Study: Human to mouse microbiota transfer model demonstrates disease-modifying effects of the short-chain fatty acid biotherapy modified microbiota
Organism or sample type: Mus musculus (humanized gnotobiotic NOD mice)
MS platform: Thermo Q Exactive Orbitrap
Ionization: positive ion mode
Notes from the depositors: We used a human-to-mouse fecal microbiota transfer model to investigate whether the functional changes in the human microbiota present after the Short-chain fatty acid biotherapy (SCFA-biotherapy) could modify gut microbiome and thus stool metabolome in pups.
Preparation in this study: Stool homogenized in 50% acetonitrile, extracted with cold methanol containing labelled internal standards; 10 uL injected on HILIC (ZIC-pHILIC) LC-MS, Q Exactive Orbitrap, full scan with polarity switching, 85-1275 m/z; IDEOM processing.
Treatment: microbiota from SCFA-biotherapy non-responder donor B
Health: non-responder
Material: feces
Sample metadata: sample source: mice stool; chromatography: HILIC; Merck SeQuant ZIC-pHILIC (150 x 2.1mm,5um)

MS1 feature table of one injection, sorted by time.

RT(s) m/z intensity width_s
170 141.1138 1.3e6 103
186 592.4957 3.3e6 26
186 568.4960 1.3e6 26
188 741.5170 1.4e6 23
189 594.5118 2.0e6 31
191 612.5217 2.7e6 27
191 577.4830 1.7e6 24
192 663.4543 4.8e6 14
192 536.1671 4.0e6 12
192 608.4657 3.8e6 17
192 610.1856 2.4e6 12
192 473.4000 1.4e6 17
192 684.2041 1.4e6 13
193 569.4772 4.8e6 24
193 595.4926 1.8e6 20
193 586.5080 1.2e6 19
195 634.5436 2.3e6 15
195 636.5585 1.5e6 16
195 739.5013 3.2e6 26
196 430.3770 3.5e6 27
196 610.5075 2.5e6 29
196 806.5701 1.2e6 25
197 782.5704 1.7e6 21
197 425.3782 1.5e6 22
198 463.3792 5.6e6 29
198 758.5699 2.4e6 25
198 760.5848 2.1e6 22
198 480.4064 1.9e6 29
198 784.5860 1.2e6 17
199 459.3479 3.3e6 37
199 165.0911 2.2e6 22
199 467.3933 1.6e6 19
199 664.5025 1.5e6 12
199 626.5002 1.5e6 27
199 413.3426 1.4e6 36
199 497.3246 1.3e6 19
200 413.3786 4.3e6 29
200 415.3583 2.0e6 23
200 715.5016 1.7e6 20
200 462.3629 1.6e6 23
200 399.3630 1.5e6 45
200 487.3064 1.2e6 57
201 357.3015 4.4e6 19
201 385.3476 4.0e6 27
201 495.3090 3.7e6 27
201 479.3739 2.9e6 42
201 737.5942 2.4e6 15
201 401.3423 2.1e6 23
201 383.3321 2.1e6 53
201 511.3047 1.9e6 22
201 664.4975 1.9e6 21
201 573.4027 1.9e6 28
201 339.2897 1.6e6 24
201 447.3826 1.5e6 24
201 452.3737 1.5e6 23
201 460.4153 1.3e6 16
201 585.4229 1.2e6 39
202 733.5757 1.6e6 19
202 338.3423 1.5e6 20
202 449.3636 1.4e6 23
202 759.5739 1.2e6 25
203 411.3631 3.5e6 34
203 431.3532 3.0e6 24
203 535.2713 2.3e6 34
203 417.3371 1.4e6 34
203 624.4863 1.4e6 25
203 493.2947 1.3e6 39
204 734.5760 5.8e6 18
204 736.5905 5.2e6 15
204 466.3899 4.3e6 33
204 362.2699 3.0e6 19
204 443.3524 2.7e6 32
204 460.3460 2.0e6 25
204 441.3374 1.7e6 24
204 443.3175 1.5e6 54
204 467.2770 1.5e6 27
204 151.0763 1.4e6 35
204 399.3268 1.3e6 49
205 377.2674 3.8e6 24
205 403.2852 2.6e6 34
205 471.2735 2.1e6 30
205 329.2501 1.6e6 26
205 732.5599 1.4e6 20
205 401.2695 1.4e6 26
205 364.2853 1.2e6 15
205 396.3119 2.0e6 24
205 439.3214 1.3e6 24
206 327.2328 3.8e6 24
206 245.2270 2.9e6 17
206 461.3635 2.6e6 28
206 475.3428 2.0e6 53
206 469.2938 1.9e6 23
206 422.3265 1.8e6 30
206 419.2435 1.7e6 21
206 493.3535 1.3e6 60
207 946.5294 5.1e6 40
207 441.3023 1.6e6 20
207 392.2813 1.2e6 24
208 849.4760 2.6e6 21
208 485.2883 2.4e6 25
208 376.2600 2.2e6 41
208 378.2664 2.0e6 24
208 559.3883 1.2e6 30
209 455.2790 2.4e6 23
209 264.2409 1.9e6 23
209 447.3480 1.7e6 32
209 380.2808 1.5e6 19
209 457.2972 1.3e6 64
209 480.3748 1.3e6 28
210 371.2992 3.6e6 32
210 947.5325 3.1e6 31
210 695.3078 2.9e6 59
210 265.2536 1.6e6 18
210 345.2437 1.5e6 19
210 423.3277 1.5e6 24
210 579.3185 1.4e6 24
210 282.2797 1.4e6 65
211 388.3065 4.9e6 43
211 312.2539 3.8e6 20
211 328.2499 3.3e6 22
211 569.3349 2.8e6 32
211 538.2904 2.6e6 47
211 271.2276 2.4e6 17
211 367.2479 1.8e6 53
211 551.2663 1.6e6 30
211 288.2540 1.6e6 14
211 477.3583 1.6e6 57
211 279.1598 1.5e6 22
211 455.3164 1.3e6 20
211 425.3430 1.3e6 24
211 478.3562 1.3e6 42
211 375.2525 1.2e6 21
211 429.3383 1.2e6 33
212 525.3096 2.4e6 20
212 343.2275 1.7e6 46
212 298.2733 1.6e6 16
212 269.2118 1.5e6 40
212 335.2586 1.5e6 29
212 476.3413 1.4e6 26
213 369.2635 3.2e6 51
213 526.3125 2.0e6 26
213 301.2748 1.4e6 12
213 459.3121 1.4e6 66
213 301.2167 1.4e6 36
213 326.3061 1.3e6 57
213 522.2606 1.2e6 19
214 311.2222 5.2e6 33
214 319.2271 1.5e6 76
214 599.3408 1.5e6 15
214 473.3272 1.4e6 57
214 363.2534 1.3e6 22
214 325.2379 1.2e6 40
214 436.3072 1.2e6 45
215 543.2824 3.9e6 29
215 515.3264 1.3e6 21
215 696.3107 1.2e6 53
215 495.3684 1.2e6 41
215 324.2902 3.5e6 51
215 415.2116 3.0e6 39
215 615.3404 1.7e6 37
215 389.3085 1.6e6 38
215 680.5230 1.4e6 22
215 948.5338 1.3e6 26
215 417.2986 1.3e6 25
216 598.3325 2.6e6 25
216 548.3558 1.8e6 27
216 386.2910 1.7e6 39
216 361.2381 1.5e6 67
216 660.5058 1.4e6 21
217 109.1015 1.6e6 64
218 602.3114 1.3e6 51
219 331.2676 2.7e6 21
219 524.2763 2.6e6 16
219 498.2835 1.7e6 24
219 501.3075 1.7e6 26
219 123.1172 1.6e6 25
219 431.3140 1.5e6 33
219 86.0945 1.4e6 24
219 344.2434 1.4e6 26
219 149.0238 1.3e6 58
220 547.3504 5.4e6 26
220 514.2922 4.0e6 24
220 510.2717 2.9e6 17
220 337.2372 2.8e6 52
220 488.2403 2.2e6 30
220 352.2567 1.9e6 45
220 544.2873 1.4e6 14
220 295.1917 1.4e6 14
220 517.3025 1.3e6 19
221 514.3750 1.3e6 33
221 351.2313 1.2e6 18
222 261.2218 4.1e6 25
222 555.2816 3.0e6 21
222 404.3025 2.5e6 30
222 703.4112 2.3e6 25
222 305.2494 1.8e6 68
222 405.3021 1.5e6 43
222 531.3192 1.3e6 32
222 556.3850 1.2e6 43
223 236.1135 4.7e6 14
223 334.2964 2.4e6 19
223 173.1178 1.4e6 61
223 396.2753 1.4e6 47
224 557.2974 3.6e6 23
224 300.2899 2.7e6 35
224 416.2176 1.5e6 57
224 563.3090 1.2e6 28
224 371.2789 2.2e6 24
224 502.3522 1.9e6 27
224 462.2251 1.5e6 44
224 512.3607 1.4e6 24
225 304.2489 5.0e6 67
225 476.2396 2.2e6 16
225 199.1699 2.0e6 33
226 287.2223 2.6e6 41
227 702.4080 5.2e6 31
227 326.2331 3.1e6 14
227 390.3218 1.5e6 63
228 550.3417 1.8e6 25
228 634.3538 1.3e6 48
229 442.3774 4.2e6 67
229 504.3694 2.0e6 50
229 460.2441 1.9e6 47
230 158.1544 2.8e6 23
230 541.2661 2.7e6 22
230 319.1908 1.9e6 13
230 358.2695 1.3e6 24
231 530.2866 1.4e6 18
231 559.3128 1.4e6 42
231 567.2807 1.2e6 54
232 883.4127 1.6e6 59
232 558.4013 1.2e6 46
233 489.3093 5.7e6 22
233 286.2747 2.4e6 37
233 307.2638 1.9e6 65
233 316.3216 2.1e6 53
233 647.5096 1.6e6 29
233 471.3115 1.2e6 53
234 462.2603 4.6e6 42
234 484.2682 3.1e6 22
234 228.1964 3.0e6 25
234 633.3523 2.8e6 44
234 268.2277 1.4e6 21
234 653.3068 1.3e6 33
234 582.3427 1.3e6 32
234 323.1984 1.2e6 14
235 525.2723 4.1e6 21
235 464.3119 1.4e6 36
235 378.2369 1.2e6 40
236 438.2980 1.7e6 33
236 526.3768 1.2e6 63
236 553.3383 1.2e6 44
237 587.3065 2.8e6 35
237 151.0969 1.9e6 15
237 217.1078 1.5e6 14
237 651.2931 1.2e6 29
238 309.2795 1.3e6 62
238 340.2584 1.2e6 62
239 392.2189 3.3e6 19
239 487.3428 1.3e6 56
239 529.3748 1.2e6 17
240 503.2870 5.3e6 29
240 478.2930 4.1e6 38
240 323.2587 2.1e6 67
240 289.2379 2.1e6 13
240 520.3689 1.7e6 22
241 561.2925 4.8e6 25
241 363.1956 3.5e6 39
241 253.2167 1.7e6 24
241 316.1551 1.5e6 51
241 233.1323 1.4e6 20
242 163.1333 2.7e6 22
242 339.2534 2.5e6 71
242 426.2508 2.0e6 14
242 303.2318 1.5e6 50
243 498.3460 1.9e6 34
243 344.2570 1.8e6 21
243 504.2929 1.6e6 43
243 264.1812 1.4e6 28
243 480.3107 2.7e6 55
243 271.2274 2.1e6 24
243 374.2301 1.5e6 31
243 352.2227 1.3e6 43
244 229.1441 5.8e6 24
244 478.2556 4.5e6 33
245 337.2132 1.8e6 23
245 343.2846 1.2e6 44
246 522.3553 4.3e6 54
246 353.2331 2.0e6 53
247 476.2726 1.4e6 51
247 493.2385 1.3e6 43
247 397.1794 1.3e6 22
248 333.2641 5.2e6 16
248 525.3772 2.6e6 53
248 341.2690 2.5e6 47
248 424.2822 2.3e6 29
248 452.2765 1.9e6 37
249 412.2703 2.7e6 55
249 446.2317 1.3e6 45
249 503.3387 1.3e6 13
250 523.3614 1.9e6 34
250 155.1071 1.4e6 74
251 455.2972 6.2e6 43
251 651.3613 3.8e6 39
251 359.2795 1.8e6 44
251 414.2597 1.4e6 23
252 445.2343 2.7e6 42
252 427.2662 2.1e6 27
252 439.3577 2.1e6 47
252 497.3452 5.3e6 50
252 520.3347 4.2e6 37
252 346.2593 3.3e6 30
252 567.3190 2.2e6 27
252 573.2929 2.1e6 38
252 476.3074 1.9e6 21
252 195.1387 1.5e6 74
253 244.1912 2.4e6 14
253 680.5179 1.8e6 48
253 464.2407 1.4e6 71
253 555.3152 1.2e6 20
254 279.1719 3.3e6 20
254 275.2012 2.1e6 73
254 213.1492 1.7e6 27
254 341.2107 1.5e6 47
254 479.2965 1.4e6 39
255 325.2743 2.3e6 72
255 395.2434 2.2e6 55
255 521.3420 2.0e6 34
255 313.1770 1.8e6 64
255 499.3130 1.2e6 30
256 321.2430 2.2e6 45
256 357.2640 2.2e6 41
256 429.2689 1.7e6 40
256 432.2820 1.7e6 32
256 226.1806 1.4e6 16
256 575.3085 1.3e6 48
257 376.2236 3.0e6 25
257 377.2328 2.3e6 53
257 455.3509 1.9e6 68
257 519.2823 1.8e6 41
257 553.2951 1.7e6 20
257 533.3287 1.6e6 24
257 589.3237 1.4e6 16
257 530.2878 1.2e6 13
258 591.3052 1.3e6 26
259 378.2032 1.2e6 32
261 482.3292 4.3e6 43
261 385.2131 3.2e6 28
261 370.2606 1.3e6 62
261 388.2536 1.3e6 12
262 305.1871 5.1e6 17
262 180.1023 2.6e6 17
262 593.3327 2.1e6 26
262 459.3835 1.6e6 66
262 625.4514 1.5e6 40
262 410.2904 2.9e6 33
262 423.3623 2.6e6 77
262 386.2174 1.8e6 22
262 330.2401 1.7e6 10
262 458.3718 1.4e6 52
262 505.2666 1.3e6 30
263 471.3471 2.6e6 41
263 359.2223 2.5e6 52
263 373.2587 1.4e6 42
264 457.3351 2.2e6 26
266 521.2985 4.1e6 26
266 457.3684 3.6e6 45
266 307.2042 2.4e6 14
266 456.2986 1.5e6 49
266 520.3675 1.5e6 13
266 360.1414 1.4e6 21
266 360.2145 1.2e6 16
267 456.3326 5.8e6 25
267 357.2063 2.0e6 39
267 344.2280 2.0e6 14
267 407.2803 1.4e6 52
267 335.2221 1.4e6 80
268 492.2350 4.1e6 61
268 561.3302 1.7e6 33
268 416.2471 1.6e6 32
268 315.1940 1.4e6 45
268 440.2288 1.2e6 30
268 289.2380 1.2e6 14
269 603.3036 5.0e6 76
269 624.4473 3.1e6 42
269 351.2167 1.9e6 39
269 410.2553 1.8e6 72
269 522.3028 1.8e6 25
269 407.2057 1.6e6 46
269 408.2397 1.4e6 45
269 371.2426 1.2e6 59
270 442.2820 3.4e6 47
270 520.3370 3.0e6 14
270 361.2951 1.8e6 37
270 483.3331 1.7e6 37
270 445.2996 1.5e6 20
271 520.3323 2.2e6 7
271 355.2486 1.8e6 51
271 605.3162 1.5e6 18
272 394.2281 1.6e6 40
